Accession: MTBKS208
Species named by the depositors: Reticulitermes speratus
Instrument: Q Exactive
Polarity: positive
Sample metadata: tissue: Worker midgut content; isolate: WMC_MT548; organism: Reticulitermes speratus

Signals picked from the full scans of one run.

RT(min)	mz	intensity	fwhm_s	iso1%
26.57	339.1314	4.5e4	77	-
26.57	832.2407	2.6e4	48	-
26.60	303.1147	2.9e4	103	-
26.60	388.8572	2.4e4	40	-
26.63	432.2803	2.5e4	44	-
26.63	355.3682	2.4e4	13	-
26.69	252.9797	2.4e4	50	-
26.72	345.1310	3.1e4	42	-
26.72	658.5103	2.9e4	183	-
26.77	338.0089	3.0e4	45	-
26.79	304.1906	2.8e4	18	-
26.79	307.2559	2.7e4	28	-
26.82	552.1969	5.0e4	9	-
26.82	364.3575	4.1e4	8	-
26.84	414.4305	4.8e4	12	38
26.87	561.4154	8.8e4	10	44
26.87	332.9596	2.8e4	59	-
26.93	478.4255	3.4e4	12	-
26.93	356.9092	2.4e4	27	-
26.95	416.3734	6.7e4	29	-
26.95	526.4623	4.1e4	36	44
26.95	653.4154	3.5e4	19	-
26.95	477.2234	3.4e4	179	-
26.95	828.5171	3.2e4	57	-
26.98	716.5302	2.4e4	10	-
26.98	239.1277	2.4e4	18	-
27.01	282.2790	5.2e4	9	-
27.01	436.3422	4.5e4	68	-
27.01	513.8428	4.4e4	16	-
27.01	241.2036	3.5e4	21	-
27.01	574.9017	2.8e4	15	-
27.04	399.3468	6.7e4	33	-
27.04	305.2155	2.6e4	86	-
27.07	345.0181	3.1e4	73	-
27.09	395.2767	2.6e4	88	-
27.11	500.4464	3.3e4	9	-
27.14	328.0113	2.4e4	179	-
27.17	776.2330	1.1e5	12	-
27.17	283.2254	2.4e4	14	-
27.20	777.2339	8.9e4	10	69
27.22	547.5200	1.1e5	9	46
27.22	652.4938	4.0e4	25	47
27.22	304.3066	3.9e4	14	-
27.22	458.2750	2.5e4	12	-
27.25	455.3134	2.4e4	54	-
27.29	294.8671	2.7e4	124	-
27.31	681.2533	3.7e4	159	-
27.31	293.8841	2.6e4	104	-
27.31	441.8883	2.5e4	20	-
27.34	433.3313	1.3e5	78	32
27.34	424.3786	3.0e4	7	-
27.37	587.4312	1.1e5	11	41
27.37	926.5608	4.3e4	11	64
27.40	304.1913	2.7e4	57	-
27.40	546.4879	2.7e4	13	-
27.42	471.2872	4.6e4	53	-
27.45	357.2358	3.4e4	175	-
27.45	432.2805	2.4e4	22	-
27.50	350.8925	2.6e4	30	-
27.50	565.3629	2.6e4	76	-
27.53	492.4416	7.8e4	11	52
27.53	794.3245	2.7e4	76	-
27.53	425.9143	2.3e4	86	-
27.55	304.2666	6.5e4	53	-
27.55	326.9960	2.6e4	32	-
27.58	276.1211	2.5e4	16	-
27.60	371.1675	2.5e4	57	-
27.60	279.2317	2.4e4	8	-
27.63	687.2016	2.6e4	93	-
27.66	271.1442	2.3e4	64	-
27.68	352.3573	9.5e4	13	29
27.71	319.0548	2.4e4	171	-
27.74	304.2626	3.7e4	26	-
27.74	332.9594	2.6e4	53	-
27.76	330.0083	2.7e4	16	-
27.79	547.5196	3.4e4	11	-
27.79	491.4570	3.3e4	17	-
27.79	455.3133	3.2e4	16	-
27.79	515.1792	2.7e4	66	-
27.79	575.4308	2.7e4	9	-
27.81	614.1810	2.4e4	10	-
27.84	333.9743	2.8e4	124	-
27.90	462.4307	3.4e4	15	-
27.93	702.5083	4.9e4	12	40
27.95	822.4824	1.7e5	12	62
27.95	343.1732	4.8e4	56	-
27.98	337.1967	2.4e4	37	-
28.01	926.5614	5.0e4	11	-
28.01	833.2405	3.5e4	33	-
28.06	832.2407	2.9e4	89	-
28.06	355.2843	2.7e4	65	-
28.09	350.8923	2.7e4	27	-
28.09	289.9898	2.6e4	43	-
28.09	350.3264	2.4e4	24	-
28.11	882.5709	3.2e4	13	-
28.11	917.5725	3.0e4	21	-
28.11	790.5888	2.4e4	12	-
28.14	513.8424	2.9e4	62	-
28.17	251.1852	2.6e4	152	-
28.22	830.5546	4.1e4	25	62
